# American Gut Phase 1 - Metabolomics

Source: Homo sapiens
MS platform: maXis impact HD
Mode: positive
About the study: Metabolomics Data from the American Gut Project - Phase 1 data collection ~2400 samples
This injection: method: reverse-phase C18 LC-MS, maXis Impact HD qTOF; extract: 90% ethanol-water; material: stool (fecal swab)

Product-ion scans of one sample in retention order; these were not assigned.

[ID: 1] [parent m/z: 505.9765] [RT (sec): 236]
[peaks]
80.0551 18%
87.0424 14%
89.0588 80%
102.0668 26%
124.0800 37%
133.0846 100%
134.0892 13%
146.0932 30%
155.0984 54%
164.1068 9%
168.1068 9%
177.1105 81%
199.1229 20%
221.1365 21%

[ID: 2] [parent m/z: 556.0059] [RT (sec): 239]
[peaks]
80.0541 17%
89.0590 100%
102.0672 19%
133.0853 100%
144.0775 16%
146.0938 15%
155.0975 22%
166.0917 21%
177.1112 60%
188.1050 29%
199.1266 27%
210.1194 25%
221.1378 31%
243.1509 14%

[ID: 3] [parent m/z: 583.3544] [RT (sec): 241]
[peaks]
89.0583 85%
102.0683 15%
124.0806 16%
133.0850 100%
144.0754 24%
155.0989 22%
166.0892 17%
177.1097 56%
210.1164 12%
221.1371 29%
232.1288 17%
243.1476 13%
254.1372 14%
265.1595 15%

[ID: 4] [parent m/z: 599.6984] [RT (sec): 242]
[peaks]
80.0541 15%
89.0583 90%
117.0899 17%
124.0789 24%
133.0863 100%
144.0763 24%
155.0982 23%
166.0886 37%
177.1100 55%
188.1020 25%
199.1224 29%
221.1369 41%
232.1330 18%
243.1512 16%

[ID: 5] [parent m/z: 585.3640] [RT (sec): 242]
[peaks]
80.0550 25%
87.0432 16%
89.0584 79%
124.0809 18%
133.0853 100%
155.1003 38%
166.0897 16%
168.1039 16%
177.1108 71%
188.1025 23%
199.1221 14%
221.1382 39%
243.1480 17%
265.1643 31%

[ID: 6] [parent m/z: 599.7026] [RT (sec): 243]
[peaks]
89.0597 69%
117.0888 13%
124.0800 13%
133.0846 100%
155.0974 15%
166.0881 18%
177.1116 72%
188.1041 20%
199.1226 19%
210.1152 16%
221.1406 28%
232.1272 13%
243.1512 15%
265.1623 18%

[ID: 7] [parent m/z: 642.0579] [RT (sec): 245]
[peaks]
87.0426 32%
89.0584 93%
117.0878 14%
124.0822 18%
133.0849 100%
144.0745 23%
155.0992 17%
166.0890 25%
177.1107 54%
199.1259 23%
221.1394 42%
254.1397 15%
309.1924 14%
642.0647 23%

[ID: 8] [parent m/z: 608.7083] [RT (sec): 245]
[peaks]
89.0588 78%
102.0665 20%
124.0787 21%
133.0838 100%
146.0939 29%
155.1002 83%
166.0886 22%
177.1104 96%
188.1026 31%
199.1234 29%
221.1342 23%
230.1488 18%
243.1515 43%
265.1652 37%

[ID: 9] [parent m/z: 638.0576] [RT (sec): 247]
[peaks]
80.0538 14%
89.0588 100%
102.0661 17%
124.0789 20%
133.0855 86%
155.0961 26%
168.1107 14%
175.0950 20%
177.1125 52%
199.1281 35%
221.1372 49%
243.1523 23%
265.1667 22%
635.3411 11%

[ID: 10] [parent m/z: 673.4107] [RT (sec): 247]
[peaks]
89.0580 73%
102.0669 22%
124.0799 21%
133.0844 100%
155.0987 27%
175.0996 17%
177.1126 70%
199.1254 31%
210.1129 14%
221.1358 26%
243.1506 28%
276.1579 15%
666.3979 16%
671.7423 28%

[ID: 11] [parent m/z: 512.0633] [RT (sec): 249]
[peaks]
80.0541 29%
87.0409 12%
89.0590 85%
102.0669 28%
124.0800 51%
133.0844 100%
146.0933 30%
155.0985 31%
166.0891 19%
168.1050 19%
177.1116 44%
188.1014 17%
199.1254 25%
221.1368 18%

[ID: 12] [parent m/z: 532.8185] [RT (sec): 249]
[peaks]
80.0544 20%
87.0443 23%
89.0584 100%
102.0669 51%
124.0785 29%
133.0855 91%
146.0927 27%
155.0984 21%
166.0888 32%
177.1104 71%
188.1029 21%
199.1246 20%
221.1380 30%
265.1581 19%

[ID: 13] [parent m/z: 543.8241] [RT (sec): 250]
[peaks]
80.0541 20%
89.0596 100%
102.0672 43%
124.0807 37%
133.0848 79%
146.0939 20%
155.0969 32%
166.0902 22%
168.1068 16%
177.1116 54%
188.1026 18%
199.1248 26%
221.1364 25%
254.1459 17%

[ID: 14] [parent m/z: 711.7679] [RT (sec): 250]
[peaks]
87.0422 18%
89.0582 55%
102.0669 21%
124.0806 32%
133.0847 100%
144.0759 15%
177.1107 61%
190.1194 10%
199.1246 37%
221.1347 26%
232.1232 12%
243.1517 12%
265.1624 35%
309.1908 20%

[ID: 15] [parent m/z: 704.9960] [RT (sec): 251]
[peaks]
80.0563 13%
89.0598 13%
133.0827 24%
155.1051 12%
177.1103 17%
188.1026 8%
217.9214 19%
244.0963 8%
317.7008 8%
372.8199 100%
373.8248 8%
461.4896 7%
633.9205 12%
704.9996 77%

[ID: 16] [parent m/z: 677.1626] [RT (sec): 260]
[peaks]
80.0548 9%
87.0429 22%
89.0594 73%
102.0664 29%
124.0800 30%
133.0848 100%
146.0943 20%
155.0982 17%
168.1084 17%
177.1119 68%
199.1243 27%
221.1376 35%
243.1491 13%
265.1623 15%

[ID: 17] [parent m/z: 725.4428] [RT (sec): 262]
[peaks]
80.0544 9%
87.0428 13%
89.0593 68%
102.0669 17%
117.0883 10%
124.0792 12%
131.0687 10%
133.0850 100%
175.0972 12%
177.1115 65%
199.1244 15%
221.1378 22%
243.1503 11%
265.1642 10%

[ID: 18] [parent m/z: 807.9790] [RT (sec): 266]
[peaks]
87.0426 19%
89.0590 87%
102.0666 12%
117.0907 15%
124.0813 14%
133.0852 100%
146.0927 15%
168.1058 13%
177.1118 62%
199.1248 23%
221.1373 45%
243.1509 34%
265.1631 25%
309.1876 10%

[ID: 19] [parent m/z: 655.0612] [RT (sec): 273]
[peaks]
80.0542 20%
87.0428 25%
89.0590 85%
102.0678 36%
117.0907 16%
124.0799 36%
133.0850 100%
146.0933 36%
155.0987 24%
168.1076 19%
177.1117 77%
199.1247 18%
221.1380 37%
243.1492 14%

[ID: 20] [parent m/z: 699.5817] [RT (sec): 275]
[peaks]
80.0534 13%
87.0424 20%
89.0587 64%
102.0670 30%
124.0799 38%
133.0851 100%
146.0930 29%
155.0972 24%
168.1075 34%
177.1104 80%
188.1024 14%
199.1242 20%
221.1384 26%
243.1475 13%

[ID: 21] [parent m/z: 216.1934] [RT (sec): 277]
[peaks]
87.0438 11%
98.9976 15%
156.1733 12%
167.0719 11%
174.1877 32%
175.1919 11%
197.1447 13%
199.1547 8%
216.1971 100%

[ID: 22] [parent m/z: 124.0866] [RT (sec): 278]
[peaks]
90.9474 5%
99.9457 9%
124.0851 100%

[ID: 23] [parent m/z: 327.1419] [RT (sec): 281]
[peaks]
85.1004 7%
88.0767 8%
141.9962 8%
181.0083 8%
182.1304 8%
189.0419 10%
203.0835 9%
215.0903 10%
226.1348 8%
227.0477 8%
267.1924 7%
307.6950 8%
325.2347 7%
327.1432 100%

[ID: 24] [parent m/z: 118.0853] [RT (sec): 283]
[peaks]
91.0552 6%
100.0741 4%
118.0847 100%

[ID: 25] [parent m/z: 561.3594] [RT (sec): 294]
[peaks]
133.0858 20%
135.0805 8%
253.0007 10%
273.1015 9%
325.2109 10%
353.0185 7%
387.2066 10%
397.1272 8%
402.2356 8%
495.2730 10%
545.9650 11%
548.4221 9%
559.8126 8%
561.3651 100%

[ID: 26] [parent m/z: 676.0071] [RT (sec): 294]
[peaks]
90.0593 9%
124.0731 10%
133.0843 36%
149.0199 9%
154.0881 8%
177.1113 9%
192.1016 11%
248.0980 10%
278.1460 10%
405.0454 10%
408.7056 10%
633.0170 12%
674.4718 10%
676.0021 100%

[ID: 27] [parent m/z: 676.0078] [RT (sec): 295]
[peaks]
89.0573 16%
100.1160 17%
102.0673 15%
124.0807 29%
133.0855 34%
155.1000 11%
168.1120 9%
177.1120 31%
199.1241 12%
325.3867 9%
451.2248 9%
669.8195 9%
674.4617 12%
676.0047 100%

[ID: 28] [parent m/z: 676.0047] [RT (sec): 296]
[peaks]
87.0422 7%
100.1097 10%
121.1008 7%
133.0914 13%
134.0867 14%
155.1014 13%
173.9387 9%
177.1101 10%
221.9213 9%
362.0314 7%
415.2278 7%
468.1866 7%
570.9862 7%
676.0050 100%

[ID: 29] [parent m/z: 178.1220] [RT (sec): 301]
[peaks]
119.0497 8%
137.9660 11%
154.9857 15%
178.1193 100%

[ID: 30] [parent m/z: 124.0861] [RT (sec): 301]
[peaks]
99.9453 7%
113.9620 5%
124.0856 100%

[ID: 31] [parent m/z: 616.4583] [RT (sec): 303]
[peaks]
117.0909 54%
227.9270 65%
245.9380 100%
246.9182 69%
267.9363 96%
287.9463 54%
288.9294 73%
321.1466 56%
331.9572 55%
393.9641 74%
455.9820 54%
478.0024 54%
540.0128 58%
616.4591 97%

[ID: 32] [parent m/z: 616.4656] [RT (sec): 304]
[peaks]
117.0908 39%
125.9921 33%
212.9137 48%
227.9249 45%
243.9422 61%
244.9228 63%
245.9360 82%
269.9414 33%
285.9499 33%
321.1526 45%
393.9699 66%
455.9966 38%
475.9979 49%
616.4698 100%

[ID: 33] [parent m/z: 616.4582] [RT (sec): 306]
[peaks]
117.0901 46%
175.1290 48%
245.9345 57%
248.9136 43%
269.9372 56%
289.9442 57%
309.9529 45%
349.9593 72%
393.9676 80%
455.9864 52%
475.9966 46%
540.0090 100%
599.4400 43%
616.4620 99%

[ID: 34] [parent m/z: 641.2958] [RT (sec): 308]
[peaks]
133.0880 13%
137.0655 12%
199.1189 13%
245.0140 12%
253.1414 11%
343.1310 100%
344.1329 30%
345.1356 10%
498.0228 10%
532.1186 10%
579.2719 11%
584.0834 10%
626.1997 12%
626.3419 12%

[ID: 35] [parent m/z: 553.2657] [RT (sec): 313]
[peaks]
115.0559 74%
133.0977 66%
183.1172 87%
193.1143 100%
255.1374 70%
291.1930 70%
321.2513 68%
435.1873 70%
493.2447 79%
495.2275 98%
496.2445 72%
508.9689 66%
530.2802 96%
551.2496 62%

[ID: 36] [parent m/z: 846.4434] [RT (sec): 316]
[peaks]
119.0843 78%
120.0880 7%
135.0786 16%
217.1196 6%
281.1360 9%
415.2089 100%
416.2176 47%
432.2317 31%
433.2447 13%
436.3644 5%
437.1924 89%
438.1982 20%
465.0909 6%
593.2898 6%

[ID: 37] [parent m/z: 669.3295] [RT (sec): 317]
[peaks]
99.0890 6%
190.1225 7%
209.1173 6%
341.1700 8%
343.1338 9%
357.1444 100%
358.1321 9%
358.1606 14%
359.1437 13%
363.1629 8%
432.8910 6%
438.1968 6%
529.3332 12%
583.9952 7%

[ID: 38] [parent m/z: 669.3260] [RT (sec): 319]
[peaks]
148.9819 6%
199.1293 6%
246.0522 4%
279.8403 5%
291.1982 5%
321.7840 5%
351.2496 5%
357.1477 100%
358.1538 28%
359.1478 15%
368.3256 5%
391.1369 6%
439.2716 5%
664.7133 5%

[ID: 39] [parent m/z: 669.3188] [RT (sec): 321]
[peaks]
102.0652 7%
149.1363 5%
204.0853 5%
306.1292 7%
335.1568 6%
343.1377 8%
351.1279 5%
353.0978 5%
357.1472 100%
358.1518 26%
375.1670 11%
555.3033 7%
599.8752 7%
667.3017 6%

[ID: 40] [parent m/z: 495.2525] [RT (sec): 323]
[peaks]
128.0704 21%
175.1471 41%
295.1863 21%
315.1968 30%
356.2277 28%
375.2049 29%
405.1670 34%
423.1723 26%
435.2455 28%
447.1964 23%
455.1753 24%
472.1994 34%
493.2456 47%
495.2561 100%

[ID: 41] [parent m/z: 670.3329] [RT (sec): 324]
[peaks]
134.1003 6%
154.1028 6%
179.7933 4%
254.1381 4%
270.1017 5%
274.1681 6%
357.1472 100%
358.1472 27%
359.1517 7%
379.2363 5%
399.1889 5%
405.1499 11%
620.8690 5%
668.4112 5%

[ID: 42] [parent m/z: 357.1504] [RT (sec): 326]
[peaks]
99.9861 5%
131.0829 5%
133.0626 5%
139.0335 5%
158.0370 5%
175.1314 6%
268.1071 7%
314.1867 6%
315.1708 6%
328.3106 5%
331.7342 9%
332.1992 5%
355.2426 7%
357.1456 100%

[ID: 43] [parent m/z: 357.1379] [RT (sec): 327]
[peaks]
85.0988 70%
91.0473 64%
93.0715 64%
105.0693 60%
143.0363 52%
201.1616 44%
207.1344 100%
209.1563 42%
247.1707 44%
276.2079 58%
313.1777 84%
317.2484 48%
332.1922 64%
339.2421 44%

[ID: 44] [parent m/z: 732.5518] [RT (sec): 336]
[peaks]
89.0580 21%
131.0650 23%
241.9866 21%
285.0888 23%
431.2498 26%
437.1928 18%
503.1024 19%
548.7585 18%
653.6042 20%
659.3124 24%
715.5268 20%
729.2244 24%
729.4113 26%
732.5544 100%

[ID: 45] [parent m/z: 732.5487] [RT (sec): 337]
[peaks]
143.0839 14%
184.0726 11%
247.1603 13%
287.1943 11%
311.2111 18%
371.1655 24%
371.2144 12%
434.3986 12%
462.9417 12%
466.3461 13%
577.3558 12%
619.0266 21%
715.5352 19%
732.5453 100%

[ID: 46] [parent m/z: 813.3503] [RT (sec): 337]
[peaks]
133.0864 10%
197.1296 12%
251.1798 14%
373.1674 11%
453.2178 9%
480.2344 10%
483.8024 9%
486.3321 11%
736.4235 11%
754.3452 16%
772.9847 11%
783.4315 11%
811.3734 18%
813.3509 100%

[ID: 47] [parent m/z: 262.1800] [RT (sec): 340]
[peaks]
187.1308 8%
188.1194 7%
205.0484 4%
214.1176 10%
229.1475 38%
230.1480 18%
244.1707 91%
245.1736 4%
262.1819 100%

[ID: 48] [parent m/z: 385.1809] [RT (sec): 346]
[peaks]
82.0258 4%
83.0526 8%
97.0661 6%
111.1199 7%
117.0926 4%
123.1140 6%
153.0893 6%
160.1169 7%
167.1030 5%
235.1102 6%
342.2207 8%
360.2237 11%
361.2209 4%
385.1769 100%

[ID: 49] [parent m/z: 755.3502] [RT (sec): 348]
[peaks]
124.0777 17%
197.1256 13%
199.1496 13%
313.2166 13%
453.2739 20%
635.3125 13%
693.2957 14%
693.3486 17%
694.3535 14%
695.3340 41%
713.3379 22%
752.3879 15%
753.3797 63%
755.3484 100%

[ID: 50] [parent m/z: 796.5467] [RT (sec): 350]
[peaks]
89.0575 8%
177.1094 13%
371.1555 15%
385.1751 11%
407.1551 9%
415.2510 8%
495.2862 11%
560.9501 8%
579.8542 13%
696.5113 8%
700.4759 9%
765.3286 9%
792.1647 9%
796.5526 100%

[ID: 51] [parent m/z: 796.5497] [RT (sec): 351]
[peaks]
261.1328 4%
314.8623 4%
369.1464 5%
383.6953 5%
465.0856 4%
557.0175 4%
660.8504 4%
750.4691 4%
757.2193 4%
771.3725 4%
785.8035 4%
792.5577 4%
793.5737 4%
796.5457 100%

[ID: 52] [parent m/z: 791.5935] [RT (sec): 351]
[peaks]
117.0905 45%
131.0679 52%
135.0787 26%
175.1028 25%
215.1809 35%
233.1853 32%
318.1212 26%
601.5544 30%
615.3382 36%
617.8677 23%
714.3393 30%
762.4665 24%
789.4703 28%
791.5965 100%

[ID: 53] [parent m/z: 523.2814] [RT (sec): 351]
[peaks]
147.1189 16%
203.1821 32%
221.1418 16%
263.2021 18%
343.2216 16%
345.2023 17%
383.2505 19%
405.2221 34%
463.2627 18%
464.2690 21%
465.2547 48%
466.2494 16%
521.2859 25%
523.2852 100%

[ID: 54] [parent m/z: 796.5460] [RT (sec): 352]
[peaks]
167.0312 3%
177.1157 4%
241.1749 4%
495.2783 5%
591.3490 3%
617.2780 4%
675.3065 3%
684.7339 3%
721.3860 4%
733.1741 4%
738.8106 3%
739.4302 3%
794.4819 3%
796.5483 100%

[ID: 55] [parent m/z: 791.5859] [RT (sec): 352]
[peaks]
117.0887 52%
175.1287 69%
190.0115 21%
233.1780 59%
385.1526 26%
385.1799 40%
415.1892 22%
572.7391 23%
725.4147 24%
739.5014 29%
774.2355 30%
774.5507 23%
788.4188 30%
791.5975 100%

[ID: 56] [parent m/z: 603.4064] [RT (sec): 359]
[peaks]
177.1116 15%
229.1925 28%
287.2387 13%
287.8458 9%
301.2144 9%
341.2994 13%
364.1311 9%
375.0254 9%
469.2870 32%
520.7203 11%
529.2885 13%
554.3568 9%
556.3552 10%
603.4047 100%

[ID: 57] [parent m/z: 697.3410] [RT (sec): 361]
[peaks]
89.0583 23%
133.0835 28%
135.0919 11%
159.1237 17%
177.1122 14%
385.1852 18%
515.3062 18%
578.3040 14%
635.3458 17%
636.3469 12%
637.3215 31%
638.3272 24%
695.3583 63%
697.3449 100%

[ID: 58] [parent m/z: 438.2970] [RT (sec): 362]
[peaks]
149.1320 9%
155.0121 12%
177.1653 16%
251.2043 9%
265.0286 10%
266.1873 9%
266.2886 30%
267.2881 19%
284.3000 17%
285.3021 9%
319.1872 9%
379.2103 9%
435.2444 8%
438.3017 100%

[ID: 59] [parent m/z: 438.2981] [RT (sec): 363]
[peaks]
125.1288 18%
136.9376 18%
199.1282 19%
266.2826 100%
267.2983 36%
330.9715 22%
331.9891 20%
332.1904 22%
344.2258 20%
381.1582 23%
395.2644 24%
418.2879 18%
421.3028 23%
433.1960 17%

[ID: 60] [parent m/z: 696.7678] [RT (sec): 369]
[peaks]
121.0644 27%
127.1449 25%
133.0844 77%
144.0750 49%
177.1130 42%
255.2091 37%
276.1560 25%
397.2331 26%
451.2317 27%
517.2679 25%
577.2993 31%
637.3300 65%
694.7755 100%
695.1055 48%
